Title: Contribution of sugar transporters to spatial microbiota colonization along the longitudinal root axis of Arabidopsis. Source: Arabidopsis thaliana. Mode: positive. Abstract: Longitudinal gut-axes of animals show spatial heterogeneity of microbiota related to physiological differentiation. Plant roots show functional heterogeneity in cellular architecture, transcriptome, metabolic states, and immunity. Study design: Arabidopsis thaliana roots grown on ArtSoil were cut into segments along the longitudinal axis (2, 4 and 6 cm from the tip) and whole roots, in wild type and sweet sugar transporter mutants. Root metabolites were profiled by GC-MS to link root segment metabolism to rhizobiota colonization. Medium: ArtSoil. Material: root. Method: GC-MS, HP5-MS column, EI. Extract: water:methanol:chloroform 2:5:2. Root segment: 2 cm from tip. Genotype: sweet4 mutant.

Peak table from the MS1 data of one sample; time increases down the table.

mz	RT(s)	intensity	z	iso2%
297.2	1234	3.6e3	1	-
203.1	1234	3.3e3	-	-
139.1	1234	3.0e3	-	-
184.1	1234	2.1e3	-	-
121.0	1234	1.8e3	-	-
70.1	1235	1.0e4	-	-
113.1	1235	6.5e3	1	-
83.1	1235	5.9e3	-	-
98.0	1235	4.6e3	-	-
166.0	1235	2.4e3	-	-
315.1	1235	2.3e3	-	-
157.0	1235	2.3e3	-	-
125.1	1235	2.2e3	-	-
111.0	1235	2.0e3	-	-
72.0	1235	1.9e3	-	-
82.0	1235	1.8e3	-	-
191.0	1235	1.4e4	1	-
169.0	1235	4.0e3	-	-
158.0	1235	2.4e3	-	-
117.0	1235	5.4e3	-	-
271.1	1235	3.9e3	-	-
243.1	1235	3.6e3	-	-
116.0	1235	1.9e3	-	-
331.1	1235	2.7e3	-	-
319.1	1235	2.3e3	-	-
161.0	1235	1.9e3	-	-
116.0	1238	1.9e3	-	-
305.1	1240	2.0e3	-	-
129.0	1240	5.0e3	-	-
169.0	1240	4.0e3	-	-
219.0	1240	3.0e3	-	-
333.1	1240	2.8e3	1	29
319.1	1240	2.7e3	1	23
245.1	1240	2.7e3	-	-
175.0	1240	2.0e3	-	-
218.1	1240	5.3e3	-	-
271.1	1240	3.7e3	1	26
494.3	1240	3.0e3	1	29
189.0	1240	2.4e3	-	-
143.0	1240	2.3e3	-	-
451.2	1240	2.0e3	1	-
243.0	1240	3.3e3	-	-
132.0	1243	3.3e3	-	-
145.0	1243	2.6e3	-	-
361.2	1243	7.1e3	-	-
425.3	1243	2.9e3	1	-
279.0	1244	1.8e3	-	-
341.0	1244	9.3e3	1	-
431.1	1244	8.3e3	1	19
369.1	1244	5.1e3	1	29
267.0	1244	5.0e3	1	-
327.0	1244	3.9e3	1	-
415.0	1244	3.4e3	1	-
401.0	1244	3.2e3	-	-
343.0	1244	3.0e3	1	-
265.0	1244	2.8e3	-	-
325.0	1244	2.2e3	1	-
295.1	1245	1.1e4	1	19
503.2	1245	9.1e3	-	-
504.2	1245	5.2e3	-	-
505.1	1245	4.0e3	1	19
204.1	1251	8.4e3	-	-
205.1	1251	2.9e3	-	-
361.1	1251	5.5e3	1	21
315.1	1256	5.3e3	1	23
169.0	1256	8.4e3	1	-
219.0	1256	2.1e3	-	-
243.1	1256	4.2e3	1	28
230.1	1256	1.9e3	-	-
361.2	1256	1.6e4	1	16
218.1	1256	4.1e3	-	-
271.1	1256	3.7e3	1	-
196.0	1256	3.5e3	-	-
319.1	1256	2.1e3	-	-
217.1	1256	1.4e4	-	-
361.1	1260	2.2e3	-	-
204.1	1263	1.5e4	1	12
258.0	1263	3.6e3	-	-
215.0	1263	1.9e3	-	-
169.0	1263	1.1e4	1	13
255.0	1263	2.5e3	-	-
256.0	1263	2.4e3	-	-
230.0	1263	2.3e3	-	-
299.1	1263	1.3e4	1	15
315.1	1263	9.3e3	1	17
352.1	1263	6.1e3	1	16
243.0	1263	4.5e3	1	-
241.0	1263	4.1e3	-	-
257.1	1263	3.2e3	-	-
211.0	1263	2.3e3	1	-
314.0	1263	2.2e3	-	-
85.1	1267	4.3e3	-	-
341.2	1267	9.8e3	1	-
357.3	1267	7.5e3	1	-
129.0	1267	7.2e3	-	-
117.0	1267	7.1e3	1	-
71.1	1267	6.8e3	-	-
111.1	1267	6.7e3	-	-
247.1	1267	6.6e3	1	-
97.1	1267	6.5e3	-	-
